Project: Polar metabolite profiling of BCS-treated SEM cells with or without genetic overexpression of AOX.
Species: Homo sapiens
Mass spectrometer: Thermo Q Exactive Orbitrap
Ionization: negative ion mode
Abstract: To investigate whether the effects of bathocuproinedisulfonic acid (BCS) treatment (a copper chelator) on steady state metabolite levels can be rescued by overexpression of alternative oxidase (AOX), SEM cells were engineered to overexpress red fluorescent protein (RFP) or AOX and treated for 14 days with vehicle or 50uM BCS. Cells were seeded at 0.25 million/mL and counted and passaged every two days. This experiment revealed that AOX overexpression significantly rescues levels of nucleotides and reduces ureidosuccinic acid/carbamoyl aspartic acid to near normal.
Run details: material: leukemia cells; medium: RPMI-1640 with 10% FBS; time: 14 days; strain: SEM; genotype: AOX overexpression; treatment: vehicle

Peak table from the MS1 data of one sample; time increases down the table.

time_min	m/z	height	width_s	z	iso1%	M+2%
2.72	125.061	6.9e4	29	-	-	-
2.72	163.061	6.9e4	24	-	-	-
2.72	135.045	6.9e4	6	-	-	-
2.74	178.984	5.3e5	15	-	-	-
2.74	83.014	2.7e5	12	-	-	-
2.74	92.022	1.1e5	54	-	-	-
2.74	123.009	7.6e4	8	-	-	-
2.74	139.994	7.4e4	21	-	-	-
2.74	297.243	6.5e4	5	-	-	-
2.74	280.983	6.4e4	5	-	-	-
2.77	122.007	5.3e5	42	-	-	-
2.77	178.999	4.9e5	71	-	-	-
2.77	178.999	3.7e5	23	-	-	-
2.77	310.003	2.9e5	14	-	-	-
2.77	148.999	2.4e5	23	-	-	-
2.77	178.928	2.2e5	33	-	-	-
2.77	170.009	2.0e5	12	-	-	-
2.77	151.005	1.5e5	51	-	-	-
2.77	148.946	1.4e5	26	-	-	-
2.77	170.991	1.3e5	12	-	-	-
2.77	125.035	8.3e4	12	-	-	-
2.77	149.009	8.0e4	24	-	-	-
2.77	163.077	7.2e4	24	-	-	-
2.77	382.948	6.9e4	11	-	-	-
2.77	166.040	6.9e4	6	-	-	-
2.77	715.930	6.7e4	8	-	-	-
2.77	96.999	6.5e4	14	-	-	-
2.77	126.905	6.5e4	15	-	-	-
2.77	115.003	6.4e4	9	-	-	-
2.77	168.984	6.2e4	11	-	-	-
2.79	261.937	1.1e6	15	1	9	-
2.79	126.011	1.1e6	15	1	7	35
2.79	413.942	2.8e5	20	-	-	-
2.79	469.956	2.4e5	32	-	-	-
2.79	200.002	1.4e5	30	-	-	-
2.79	389.986	1.0e5	18	-	-	-
2.79	337.979	9.9e4	18	-	-	-
2.79	173.045	8.1e4	21	-	-	-
2.79	155.108	7.9e4	20	-	-	-
2.79	226.181	6.9e4	18	-	-	-
